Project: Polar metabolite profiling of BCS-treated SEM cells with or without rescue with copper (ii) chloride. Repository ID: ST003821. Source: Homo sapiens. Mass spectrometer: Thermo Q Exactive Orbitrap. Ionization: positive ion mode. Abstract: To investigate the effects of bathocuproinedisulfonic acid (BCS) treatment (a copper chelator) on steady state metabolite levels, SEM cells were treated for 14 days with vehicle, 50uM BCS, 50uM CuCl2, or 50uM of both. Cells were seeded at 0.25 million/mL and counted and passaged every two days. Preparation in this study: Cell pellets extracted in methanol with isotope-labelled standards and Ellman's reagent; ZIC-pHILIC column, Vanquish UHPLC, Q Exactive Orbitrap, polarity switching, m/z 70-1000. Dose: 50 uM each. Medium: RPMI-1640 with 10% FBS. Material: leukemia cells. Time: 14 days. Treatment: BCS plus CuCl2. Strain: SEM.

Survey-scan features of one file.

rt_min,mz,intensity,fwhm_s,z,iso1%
1.84,90.290,4.1e5,17,-,-
1.84,82.955,3.8e5,15,-,-
1.84,764.551,3.8e5,9,-,-
1.84,84.283,3.3e5,12,-,-
1.84,92.956,3.0e5,9,-,-
1.84,90.401,2.5e5,7,-,-
1.87,352.320,6.6e5,13,-,-
1.87,776.576,6.3e5,6,-,-
1.87,81.393,5.4e5,15,-,-
1.87,82.951,4.6e5,16,-,-
1.87,84.731,4.2e5,10,-,-
1.87,826.625,3.8e5,10,-,-
1.87,78.503,3.6e5,9,-,-
1.87,818.566,3.5e5,10,-,-
1.87,776.637,3.4e5,19,-,-
1.87,427.006,3.4e5,7,-,-
1.87,87.846,2.7e5,10,-,-
1.87,79.840,2.7e5,6,-,-
1.87,81.170,2.7e5,6,-,-
1.89,475.086,6.5e5,15,-,-
1.89,824.611,6.2e5,9,-,-
1.89,159.065,5.7e5,16,-,-
1.89,392.253,5.7e5,9,-,-
1.89,209.117,5.4e5,13,-,-
1.89,125.000,5.1e5,19,-,-
1.89,297.241,4.7e5,12,-,-
1.89,704.481,4.6e5,7,-,-
1.89,779.534,4.5e5,10,-,-
1.89,755.569,4.4e5,22,-,-
1.89,81.618,3.1e5,15,-,-
1.92,78.174,6.4e5,7,-,-
1.92,293.174,6.2e5,15,-,-
1.92,295.226,5.9e5,9,-,-
1.92,295.189,5.7e5,15,-,-
1.92,281.174,5.5e5,12,-,-
1.92,237.112,5.1e5,6,-,-
1.92,305.247,5.0e5,13,-,-
1.92,368.241,4.9e5,16,-,-
1.92,267.195,4.9e5,9,-,-
1.92,277.216,4.7e5,15,-,-
1.92,255.123,4.6e5,18,-,-
1.92,294.205,4.1e5,15,-,-
1.92,415.210,4.0e5,9,-,-
1.92,532.303,4.0e5,6,-,-
1.92,843.657,4.0e5,20,-,-
1.92,870.686,3.6e5,22,-,-
1.92,292.109,2.9e5,7,-,-
1.92,383.216,2.6e5,35,-,-
1.94,284.221,7.8e5,9,-,-
1.94,421.316,7.4e5,12,-,-
1.94,221.117,7.4e5,9,-,-
1.94,387.192,6.6e5,10,-,-
1.94,331.001,6.3e5,13,-,-
1.94,549.978,5.7e5,12,-,-
1.94,337.236,5.7e5,12,-,-
1.94,306.125,5.3e5,6,-,-
1.94,279.231,4.9e5,16,-,-
1.94,397.177,4.7e5,7,-,-
1.94,664.525,4.2e5,13,-,-
1.94,648.419,3.9e5,10,-,-
1.94,282.206,3.8e5,10,-,-
1.94,758.590,3.8e5,6,-,-
1.94,285.184,3.8e5,16,-,-
1.94,395.034,3.3e5,7,-,-
1.94,339.215,3.1e5,12,-,-
1.97,209.060,8.3e5,9,-,-
1.97,305.210,8.0e5,15,-,-
1.97,243.183,7.8e5,9,-,-
1.97,219.101,7.6e5,16,-,-
1.97,233.153,7.4e5,13,-,-
1.97,689.552,7.2e5,9,-,-
1.97,247.169,7.1e5,12,-,-
1.97,634.404,6.5e5,9,-,-
1.97,345.204,6.4e5,9,-,-
1.97,293.196,6.4e5,7,-,-
1.97,255.159,6.1e5,9,-,-
1.97,293.210,6.0e5,15,-,-
1.97,349.200,5.4e5,18,-,-
1.97,352.247,5.3e5,18,-,-
1.97,323.221,5.1e5,10,-,-
1.97,508.302,5.1e5,6,-,-
1.97,309.205,5.0e5,12,-,-
1.97,622.403,5.0e5,13,-,-
1.97,279.180,5.0e5,6,-,-
1.97,501.114,4.9e5,15,-,-
1.97,287.200,4.8e5,16,-,-
1.97,277.179,4.8e5,24,-,-
1.97,249.185,4.6e5,13,-,-
1.97,662.436,4.6e5,12,-,-
1.97,636.419,4.4e5,9,-,-
1.97,218.138,4.2e5,12,-,-
1.97,195.138,4.1e5,22,-,-
1.97,749.577,3.8e5,15,-,-
1.97,329.174,3.7e5,6,-,-
1.97,301.179,3.5e5,16,-,-
1.97,251.200,3.3e5,7,-,-
1.97,729.586,2.8e5,13,-,-
1.97,261.185,2.6e5,9,-,-
1.97,366.226,2.6e5,15,-,-
1.97,868.669,2.6e5,12,-,-
1.99,263.164,8.3e5,9,-,-
1.99,842.653,7.2e5,22,-,-
1.99,817.645,6.5e5,17,-,-
1.99,731.601,6.4e5,18,-,-
1.99,278.094,6.3e5,7,-,-
1.99,384.294,5.9e5,9,-,-
1.99,666.431,5.8e5,10,-,-
1.99,233.175,5.7e5,10,-,-
1.99,351.215,5.7e5,13,-,-
1.99,117.091,5.5e5,10,-,-
1.99,258.148,5.1e5,10,-,-
1.99,307.226,4.8e5,13,-,-
1.99,717.586,4.8e5,12,-,-
1.99,307.189,4.8e5,12,-,-
1.99,303.195,4.8e5,13,-,-
1.99,219.174,4.5e5,12,-,-
1.99,487.098,4.4e5,7,-,-
1.99,311.221,4.0e5,10,-,-
1.99,572.332,3.9e5,7,-,-
1.99,78.285,3.7e5,10,-,-
1.99,269.138,3.7e5,9,-,-
1.99,776.603,3.6e5,22,-,-
1.99,337.200,3.1e5,12,-,-
1.99,251.164,3.1e5,16,-,-
1.99,133.101,3.1e5,21,-,-
1.99,221.153,2.9e5,15,-,-
2.01,299.200,8.2e5,18,-,-
2.01,193.159,7.8e5,13,-,-
2.01,209.154,7.2e5,16,-,-
2.01,191.164,7.2e5,15,-,-
2.01,175.148,6.2e5,10,-,-
2.01,167.107,6.1e5,13,-,-
2.01,235.154,5.1e5,7,-,-
2.01,330.336,4.9e5,13,-,-
2.01,291.195,4.9e5,16,-,-
2.01,321.205,4.6e5,16,-,-
2.01,101.060,4.5e5,16,-,-
2.01,221.138,4.5e5,6,-,-
2.01,502.292,4.3e5,6,-,-
2.01,522.319,4.3e5,9,-,-
2.01,326.253,4.0e5,6,-,-
2.01,181.122,3.9e5,21,-,-
2.01,787.660,3.7e5,21,-,-
2.01,211.133,3.3e5,15,-,-
2.01,526.293,3.3e5,6,-,-
2.01,285.221,3.2e5,13,-,-
2.01,121.101,3.1e5,16,-,-
2.01,256.154,3.1e5,6,-,-
2.01,151.112,2.8e5,19,-,-
2.01,179.107,2.8e5,19,-,-
2.01,193.122,2.7e5,19,-,-
2.01,256.227,2.7e5,9,-,-
2.04,276.159,7.8e5,10,-,-
2.04,214.180,7.4e5,22,-,-
2.04,211.169,7.0e5,18,-,-
2.04,113.060,5.5e5,9,-,-
2.04,302.211,4.6e5,6,-,-
2.04,286.248,4.1e5,19,-,-
2.04,153.091,3.8e5,21,-,-
2.04,319.189,3.7e5,12,-,-
2.04,137.096,3.5e5,18,-,-
2.04,171.102,3.1e5,16,-,-
2.04,972.726,2.9e5,18,-,-
2.04,139.112,2.9e5,27,-,-
2.04,242.175,2.6e5,10,-,-
2.04,125.096,2.4e5,25,-,-
2.06,352.131,7.9e5,7,-,-
2.06,295.211,5.3e5,6,-,-
2.06,588.242,5.1e5,9,-,-
2.06,482.323,5.0e5,10,-,-
2.06,207.159,4.2e5,7,-,-
2.06,574.262,3.8e5,7,-,-
2.06,234.133,3.5e5,7,-,-
2.06,287.164,3.3e5,6,-,-
2.06,507.200,2.5e5,12,-,-
2.09,123.080,7.5e5,19,-,-
2.09,169.086,6.9e5,13,-,-
2.09,228.123,6.8e5,7,-,-
2.09,815.691,6.4e5,27,1,42
2.09,473.082,5.9e5,16,-,-
2.09,510.391,5.6e5,10,-,-
2.09,114.037,5.5e5,7,-,-
2.09,331.153,4.2e5,10,-,-
2.09,200.165,3.9e5,16,-,-
2.09,91.054,3.5e5,7,-,-
2.09,508.375,3.3e5,9,-,-
2.09,252.060,3.2e5,7,-,-
2.09,295.226,2.2e5,7,-,-
2.11,220.133,6.3e5,9,-,-
2.11,564.356,5.3e5,7,-,-
2.11,241.170,4.9e5,9,-,-
2.11,275.164,4.8e5,13,-,-
2.11,178.123,4.6e5,64,-,-
2.11,139.075,3.5e5,13,-,-
2.11,482.359,3.5e5,9,-,-
2.11,191.128,3.3e5,10,-,-
2.11,348.273,3.2e5,6,-,-
2.11,318.205,3.2e5,7,-,-
2.11,537.212,3.1e5,13,-,-
2.11,283.164,3.1e5,6,-,-
